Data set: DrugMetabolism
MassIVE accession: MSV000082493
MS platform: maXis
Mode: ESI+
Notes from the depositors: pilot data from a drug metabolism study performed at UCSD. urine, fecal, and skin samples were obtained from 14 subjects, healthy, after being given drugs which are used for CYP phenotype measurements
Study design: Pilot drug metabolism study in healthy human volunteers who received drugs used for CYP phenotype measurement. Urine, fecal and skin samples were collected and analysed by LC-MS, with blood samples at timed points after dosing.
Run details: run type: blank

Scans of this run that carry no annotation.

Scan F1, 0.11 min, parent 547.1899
<peaks>
233.0750:18
293.9795:2
311.0641:2
337.1041:100
338.1082:22
339.1137:6
</peaks>

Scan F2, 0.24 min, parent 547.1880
<peaks>
233.0768:16
241.1072:2
318.9327:2
337.1029:100
338.1058:27
376.9807:2
378.0159:2
501.5641:3
503.1416:2
</peaks>

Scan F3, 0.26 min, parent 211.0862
<peaks>
93.8824:4
97.0604:4
105.0262:26
106.0348:4
114.9636:4
116.0580:6
149.0550:100
150.0604:15
167.9737:3
192.0538:7
</peaks>

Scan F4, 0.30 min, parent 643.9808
<peaks>
149.0538:100
150.0605:53
223.8558:49
266.0583:31
272.9289:39
290.1144:43
292.9778:33
337.1154:41
440.9184:59
455.9949:39
457.1160:41
496.0002:41
507.9995:45
509.0865:51
510.0494:35
512.9987:55
548.9988:49
549.5534:80
551.9341:43
571.4939:57
573.1261:33
</peaks>

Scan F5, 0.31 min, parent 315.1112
<peaks>
105.0278:10
149.0559:100
150.0607:13
</peaks>

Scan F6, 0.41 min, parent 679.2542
<peaks>
267.1836:3
337.1053:52
338.1068:11
338.2050:3
339.0835:3
357.9199:2
365.1357:100
366.1344:16
370.8732:2
385.0122:3
388.9047:3
394.9711:3
418.9432:3
432.4372:3
451.0447:3
533.9937:3
548.4335:2
566.4316:3
573.5398:2
604.8969:2
620.4249:3
661.5527:4
</peaks>

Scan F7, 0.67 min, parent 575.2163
<peaks>
233.0702:5
234.0112:4
261.1096:44
262.1122:17
263.0949:5
285.0699:5
337.1030:100
338.1018:10
347.0647:4
365.1383:67
366.1413:14
367.1325:4
394.9382:4
417.4758:4
433.9464:4
453.9247:5
465.1867:8
467.9867:4
470.3342:4
487.5579:4
503.1000:4
506.0612:4
</peaks>

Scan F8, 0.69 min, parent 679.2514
<peaks>
115.0272:3
164.0731:3
164.9765:4
298.3135:4
337.1026:64
338.1047:11
365.0331:3
365.1330:100
365.2798:3
366.1394:10
396.9395:3
444.3788:5
447.0932:3
499.9667:3
505.6729:3
523.0140:5
532.9070:4
537.1251:4
544.9756:4
549.9376:4
589.0180:3
622.0130:4
</peaks>

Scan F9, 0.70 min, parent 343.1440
<peaks>
105.0287:21
106.0307:3
144.9673:3
145.0590:4
149.0612:7
158.9021:4
163.0722:100
164.0775:13
250.0683:4
250.9470:3
270.0794:4
285.0813:6
317.0218:5
325.2026:4
341.2686:6
</peaks>

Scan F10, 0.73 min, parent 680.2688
<peaks>
149.0569:3
337.0492:3
337.1049:60
338.1004:3
339.1106:6
339.1766:3
350.9182:4
350.9868:3
363.1955:3
365.1345:100
366.1054:3
366.1393:38
367.0939:3
367.1566:3
368.1489:3
407.1634:4
418.8967:3
516.8188:4
549.1199:3
573.8193:4
580.0153:3
622.0453:6
</peaks>

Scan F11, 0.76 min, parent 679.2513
<peaks>
233.0595:3
337.0542:3
337.1071:33
337.1606:3
338.1035:10
365.1354:100
366.1359:25
367.1140:2
405.0211:2
411.3225:3
429.2258:2
444.7801:2
466.9826:3
467.0233:2
471.0821:3
491.4178:3
512.0151:3
531.5146:2
551.0477:2
599.8326:2
643.9629:2
</peaks>

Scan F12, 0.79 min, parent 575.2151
<peaks>
105.0285:7
115.0199:4
233.0756:7
261.1100:36
262.1134:8
263.1232:7
327.0295:7
335.0811:4
337.1033:79
338.1083:19
365.1343:100
366.1477:23
367.2097:4
385.8878:4
390.4701:5
415.0227:5
422.9064:4
435.0187:5
498.0847:4
500.8298:4
504.9801:4
507.9776:6
</peaks>

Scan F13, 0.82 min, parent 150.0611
<peaks>
105.0276:82
106.0338:22
129.0354:10
131.9980:19
150.0596:100
</peaks>

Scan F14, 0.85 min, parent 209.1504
<peaks>
105.0275:20
123.0396:9
149.0575:100
175.1481:8
191.0711:5
193.9527:10
204.9743:10
</peaks>

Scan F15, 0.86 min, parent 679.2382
<peaks>
288.0550:4
329.0559:4
337.1045:63
338.1076:12
339.9370:3
354.0513:3
355.1124:3
363.1002:3
365.1346:100
366.1356:27
366.1766:4
367.1515:3
382.8901:2
403.1518:3
450.9734:3
453.0709:2
467.0567:3
524.2943:4
532.4443:2
568.9871:3
578.6075:3
622.0239:3
</peaks>

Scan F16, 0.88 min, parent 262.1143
<peaks>
145.0955:20
166.0170:22
180.9557:39
217.0658:20
233.0309:29
262.1137:100
</peaks>

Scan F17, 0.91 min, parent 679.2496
<peaks>
334.9484:3
337.1050:72
338.1084:10
339.1082:3
348.9169:3
365.1346:100
366.1414:23
367.1007:3
367.1410:3
394.9196:4
417.0046:3
457.4910:4
476.7372:3
484.9133:3
509.4470:5
573.1270:4
575.9899:4
577.8817:3
587.1118:3
598.6871:3
602.9280:3
622.9919:4
</peaks>

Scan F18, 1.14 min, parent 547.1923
<peaks>
233.0762:14
337.1046:100
337.1483:2
337.8485:3
338.0820:4
338.1108:13
339.1170:3
487.5512:4
</peaks>

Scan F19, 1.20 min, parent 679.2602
<peaks>
150.0603:3
233.0704:4
308.0658:3
309.0940:4
324.1080:4
337.1042:54
338.1051:4
363.7425:3
365.0907:6
365.1372:100
366.1355:32
367.1397:11
387.0797:4
439.0644:4
467.4763:5
490.1692:3
490.9549:3
556.1161:3
588.0646:4
589.7452:4
604.7744:3
623.0283:3
</peaks>

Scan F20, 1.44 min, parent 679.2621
<peaks>
337.1039:31
338.1017:12
365.1364:100
366.1393:20
366.3177:2
380.9821:2
398.9680:4
423.0077:3
429.4976:2
435.0318:3
461.5134:2
465.9600:2
469.8446:2
504.1484:3
513.0354:3
526.5101:3
590.0569:3
</peaks>

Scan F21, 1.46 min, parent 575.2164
<peaks>
233.0717:7
238.9934:6
261.1078:47
293.9881:8
335.1357:8
337.1040:65
338.1121:18
338.1468:7
365.0865:8
365.1359:100
366.1364:9
395.8472:6
413.9277:7
429.0156:7
452.0202:7
463.2246:7
476.4213:7
481.9935:9
483.0358:8
487.5467:8
496.9256:9
540.8889:6
</peaks>

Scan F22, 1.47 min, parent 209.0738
<peaks>
99.0746:8
105.0270:35
123.0739:6
130.9925:5
149.0554:100
152.9468:6
173.1299:7
180.9812:7
181.1329:6
</peaks>

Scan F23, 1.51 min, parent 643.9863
<peaks>
282.0873:60
284.0046:53
295.0893:51
310.9021:38
313.0413:69
325.9297:51
331.0278:36
332.1454:36
334.1145:73
337.1006:60
400.9066:53
422.9715:69
423.2628:67
462.8657:58
466.9227:51
489.3528:100
501.4394:60
502.7889:53
609.4648:51
622.0211:49
636.2423:60
641.5053:98
</peaks>

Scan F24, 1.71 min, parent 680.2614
<peaks>
337.0576:3
337.1041:69
338.1083:9
341.0844:3
357.9359:3
363.0115:4
365.1334:100
365.2868:3
366.1402:11
367.1470:7
368.1487:3
371.0734:4
380.8501:3
471.1336:3
478.8888:3
482.9966:4
515.9595:4
516.0213:3
525.5280:4
563.9501:5
586.0496:3
618.4641:4
</peaks>

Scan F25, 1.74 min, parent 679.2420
<peaks>
242.9837:4
275.0263:4
316.9916:4
337.1012:76
338.1106:30
355.9530:4
364.7670:5
365.1354:100
366.1336:16
367.1385:3
381.1102:5
400.0356:3
426.2453:3
492.4932:3
512.4551:3
528.5218:5
551.4836:3
564.3203:3
581.8419:3
595.5620:3
644.0045:3
652.8227:4
</peaks>

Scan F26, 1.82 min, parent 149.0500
<peaks>
87.0363:23
105.0289:100
</peaks>

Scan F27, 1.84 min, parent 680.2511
<peaks>
105.0187:2
336.8955:4
337.1042:37
338.1147:5
359.0887:2
365.1358:100
366.1390:23
367.1521:2
386.8837:2
392.9229:2
400.9180:3
493.0706:3
495.7253:3
498.1073:4
504.9521:2
542.8749:3
571.2038:5
577.8734:2
583.0396:3
585.1903:3
589.8749:4
595.4558:3
</peaks>

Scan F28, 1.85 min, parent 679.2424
<peaks>
295.0978:4
337.1036:53
338.1117:5
340.1140:3
357.1036:3
365.1356:100
366.1371:23
369.2977:3
409.0952:3
427.0521:4
496.4930:3
497.0927:4
502.9541:3
505.7530:3
516.1042:4
551.1865:4
577.0978:4
580.9780:4
581.2817:3
595.9611:3
602.0161:3
606.5450:4
</peaks>

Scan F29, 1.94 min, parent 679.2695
<peaks>
335.0241:4
336.1881:3
337.1014:45
338.1026:17
342.0448:3
365.1361:100
366.1389:18
367.1409:2
368.3113:3
380.0133:5
389.0860:4
406.1639:3
443.0950:2
473.0361:2
483.6983:3
494.9644:3
497.9788:4
504.9111:3
576.9007:3
588.7579:2
589.9434:3
627.7421:3
</peaks>

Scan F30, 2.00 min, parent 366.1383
<peaks>
137.0892:7
155.0030:8
208.1257:5
271.0291:7
309.0902:10
313.9068:5
323.8052:6
325.1638:5
327.1734:5
340.0267:7
366.1431:100
</peaks>

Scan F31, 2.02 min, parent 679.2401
<peaks>
105.0272:3
233.0845:4
261.1038:4
337.1053:47
338.1104:12
341.0208:3
365.1346:100
366.1393:31
367.1443:4
405.0245:4
411.0494:4
435.0485:4
487.4991:3
487.9063:3
491.4901:2
509.4314:2
522.4087:3
551.5497:3
586.5275:3
591.2373:3
594.5801:3
659.1593:2
</peaks>

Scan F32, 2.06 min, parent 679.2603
<peaks>
150.0634:4
233.0764:3
265.0074:3
292.1114:4
317.0933:3
324.9505:3
337.1035:55
338.1075:7
348.9465:3
363.1655:2
365.1350:100
366.1327:17
367.1402:8
414.7600:3
420.0434:3
433.4622:3
489.8914:3
557.0280:3
570.7252:4
572.9602:3
602.8792:3
622.0407:3
</peaks>

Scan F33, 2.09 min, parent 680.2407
<peaks>
135.0034:2
337.1053:60
338.1144:14
365.1370:100
366.1364:21
367.1393:8
371.7603:2
396.8038:3
456.9772:2
466.1159:3
469.0324:2
502.0347:2
594.1484:3
629.9331:2
</peaks>

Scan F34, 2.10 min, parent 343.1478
<peaks>
105.0289:17
163.0434:5
163.0731:100
163.0969:11
164.0554:5
164.0742:16
203.0026:4
210.1192:4
220.9839:6
221.0263:6
239.0052:6
243.0569:4
248.9837:5
252.0641:7
263.0934:6
265.0592:6
285.0686:4
</peaks>

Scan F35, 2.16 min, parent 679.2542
<peaks>
212.0385:2
244.1088:5
261.0972:2
268.9627:2
297.1176:4
337.1032:41
338.1056:9
338.1409:5
339.1159:2
343.9726:3
361.7349:2
365.1360:100
366.1417:21
442.0741:2
477.4020:3
511.4644:3
539.0037:2
551.4476:3
649.2693:3
</peaks>

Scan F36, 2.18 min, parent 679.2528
<peaks>
258.9419:3
311.0070:3
333.9300:3
337.1050:66
338.1085:5
365.1342:100
366.1112:4
366.1413:12
366.1765:4
367.0957:3
367.1377:4
367.1598:3
371.0779:3
383.0826:3
385.9576:3
389.0739:3
389.3185:3
419.9410:3
456.8964:3
469.0594:3
541.9824:3
568.7195:3
</peaks>

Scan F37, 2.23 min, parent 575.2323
<peaks>
233.0741:7
258.9633:7
261.1127:26
264.0800:6
318.0139:7
337.1038:79
338.0731:7
338.1013:8
339.1008:6
365.1355:100
366.1393:41
371.7169:7
407.0581:7
424.9657:7
441.1614:8
450.0818:6
460.5309:7
461.0639:7
482.9714:8
487.5444:10
520.5383:7
572.0505:12
</peaks>

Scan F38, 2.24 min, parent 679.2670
<peaks>
132.9819:2
267.0532:3
337.1019:52
337.7841:3
338.1054:14
340.1174:3
365.0883:4
365.1351:100
366.1353:24
367.1384:3
370.9938:2
423.1323:3
491.9846:2
522.6611:3
571.4940:3
600.6805:2
</peaks>

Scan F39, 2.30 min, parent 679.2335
<peaks>
97.0599:3
149.0601:4
260.0405:4
333.1940:3
337.1051:51
338.1060:11
363.1738:3
365.1336:100
366.1417:29
367.1501:5
373.1093:4
409.0507:2
460.0863:3
487.0959:3
509.0230:2
516.5259:2
521.7887:2
528.2605:4
559.0807:3
600.7933:3
624.9587:4
635.0328:3
</peaks>

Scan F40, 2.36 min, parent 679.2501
<peaks>
337.1047:36
338.0993:4
338.1309:4
365.1336:100
366.1461:13
515.0521:2
614.0118:3
622.0178:2
660.0703:2
</peaks>

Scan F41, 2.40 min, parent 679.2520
<peaks>
164.9205:2
305.0930:3
337.0579:4
337.1046:47
338.1064:17
350.8764:2
364.6934:2
365.1346:100
365.2118:3
366.1366:31
367.1462:5
368.6686:3
387.0399:2
416.9117:3
418.4864:3
445.1386:3
475.0724:3
495.9735:3
504.0061:4
547.9512:3
553.0336:4
605.9111:2
</peaks>

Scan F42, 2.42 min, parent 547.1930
<peaks>
177.0930:3
233.0767:18
234.0765:2
337.0033:2
337.1031:100
338.0739:4
338.1082:32
339.1086:4
385.0182:2
</peaks>

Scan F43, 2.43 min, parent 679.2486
<peaks>
194.1221:3
251.1246:2
287.0396:4
337.1033:55
338.1010:12
364.0058:3
365.1352:100
366.1364:30
366.1790:5
367.1395:6
392.1038:4
407.0630:3
431.0364:3
442.0052:3
443.1047:2
480.0608:3
500.1607:2
532.9443:2
548.4542:3
565.0829:2
585.9612:3
669.1680:4
</peaks>

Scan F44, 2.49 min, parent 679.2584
<peaks>
149.0543:2
250.9326:2
337.1052:54
338.1078:11
339.2198:3
365.1362:100
366.1371:26
400.1425:3
407.4237:3
435.0760:3
445.6514:3
449.0083:3
468.0872:3
490.9747:2
494.0331:2
495.2975:2
500.8039:4
519.1056:2
521.5033:3
574.9200:3
602.8911:2
635.5298:3
</peaks>

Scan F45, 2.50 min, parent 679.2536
<peaks>
171.0904:3
337.1048:40
338.1070:17
341.0621:2
365.0654:2
365.1367:100
366.1432:26
366.1823:4
366.4185:2
367.1400:5
368.1494:2
389.3167:2
410.8965:3
496.0036:2
499.4556:3
525.4643:2
549.1464:2
556.5266:2
566.4813:2
594.3587:3
616.9730:2
</peaks>

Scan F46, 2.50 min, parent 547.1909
<peaks>
233.0772:19
234.0788:3
337.1052:100
338.1070:17
</peaks>

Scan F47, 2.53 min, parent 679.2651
<peaks>
248.9072:2
337.1004:34
338.1051:19
359.3655:2
365.0524:3
365.1363:100
366.1434:14
367.1435:5
480.0673:2
510.0816:2
587.5266:3
619.9927:2
</peaks>

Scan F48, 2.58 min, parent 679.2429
<peaks>
216.8374:2
283.1404:2
329.1089:2
337.1026:61
338.1049:14
341.1374:4
365.1345:100
366.1367:24
367.1377:3
399.0069:2
401.9558:3
405.0768:2
494.9549:3
509.8854:2
517.1198:2
550.9913:2
556.0097:3
565.0065:3
576.8068:2
590.9846:2
608.2198:2
651.5513:2
</peaks>

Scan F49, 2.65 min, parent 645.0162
<peaks>
112.0451:21
149.0584:22
150.0567:28
203.1048:20
301.0727:22
315.1175:20
316.1335:27
320.1639:21
326.2008:20
337.1010:63
401.0871:27
417.0404:21
443.8298:19
445.0944:19
473.9502:24
537.0158:20
539.5533:20
547.0869:26
553.1031:19
556.4993:19
643.0541:22
645.0136:100
</peaks>

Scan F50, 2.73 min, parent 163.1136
<peaks>
89.0512:42
101.0959:47
105.0270:100
107.0654:24
149.9716:33
151.0668:42
</peaks>

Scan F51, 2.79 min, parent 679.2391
<peaks>
115.0300:3
273.0302:3
273.9518:3
311.1804:3
337.1025:91
338.1097:18
359.0438:2
365.1366:100
365.8931:2
366.1407:39
366.1745:7
367.1476:3
376.9135:2
417.0544:4
477.0010:2
501.5464:2
516.3324:2
586.7615:2
606.3754:2
611.1093:3
622.0266:5
625.7682:3
</peaks>

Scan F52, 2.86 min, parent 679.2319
<peaks>
142.0668:3
330.9776:2
334.1104:4
336.9018:3
337.1028:60
337.9463:3
338.1049:10
339.1096:4
345.2108:2
365.1354:100
366.1393:16
440.5042:2
443.1054:3
466.5153:3
484.9625:2
508.9690:3
541.1711:3
542.0150:3
562.0627:2
571.2699:3
590.5781:2
627.9080:2
</peaks>

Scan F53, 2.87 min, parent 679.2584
<peaks>
204.9261:2
261.1012:3
337.1033:54
338.1067:11
340.1103:2
365.1340:100
365.8393:2
366.1349:32
367.1409:4
375.3579:4
392.9716:2
411.6869:2
459.4657:3
469.3108:4
514.0428:3
541.9462:2
552.1062:2
561.5769:2
583.2839:3
590.9684:2
622.0250:4
629.6620:2
</peaks>

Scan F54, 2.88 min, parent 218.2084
<peaks>
105.0293:35
131.0027:10
160.9792:3
167.0189:4
169.9830:6
177.0004:5
180.0466:9
194.0951:7
195.0405:4
200.2004:4
201.2004:4
218.2095:100
</peaks>

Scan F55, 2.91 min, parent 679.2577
<peaks>
153.0854:2
273.0997:4
273.1514:3
284.9707:3
337.1033:66
338.1053:20
339.1187:4
340.1099:2
340.3893:2
365.1367:100
366.1419:28
367.1416:6
383.0397:2
405.0103:3
411.0645:3
456.9556:3
504.1219:3
538.6531:3
539.9773:2
569.4641:2
637.3536:3
676.1710:3
</peaks>

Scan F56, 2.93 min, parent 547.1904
<peaks>
233.0792:17
234.0835:3
238.1336:2
337.1024:100
338.1077:29
339.1053:3
360.9073:2
459.5075:2
501.5602:2
</peaks>

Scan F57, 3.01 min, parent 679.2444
<peaks>
149.0088:3
241.1385:3
337.1033:68
338.0605:3
338.1013:7
344.1439:3
356.2310:3
362.1342:2
365.1343:100
366.1380:35
367.1429:9
382.9292:3
388.8749:2
452.0562:2
460.0612:3
473.0907:3
490.8994:3
524.4805:2
546.0807:3
582.9906:3
585.8738:3
596.1026:3
</peaks>

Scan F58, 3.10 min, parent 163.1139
<peaks>
75.0218:53
104.9864:33
105.0282:91
106.0322:28
109.0613:39
123.0748:39
127.0708:23
137.0516:44
139.9768:21
145.0056:25
145.0998:56
149.0601:100
156.9834:47
</peaks>

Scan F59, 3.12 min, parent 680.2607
<peaks>
163.0566:2
201.1283:2
249.8209:3
269.1614:2
279.1671:2
337.1035:50
337.1473:3
338.1073:9
339.1058:5
365.1353:100
366.1390:21
367.1343:5
398.9550:2
406.2266:3
407.2411:2
418.1310:4
526.2741:2
</peaks>

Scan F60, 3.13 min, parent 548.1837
<peaks>
203.0589:2
233.0779:13
234.0860:3
309.1746:2
312.9503:2
337.1034:100
338.1083:33
339.1128:3
378.1491:3
407.0583:2
444.9951:2
</peaks>
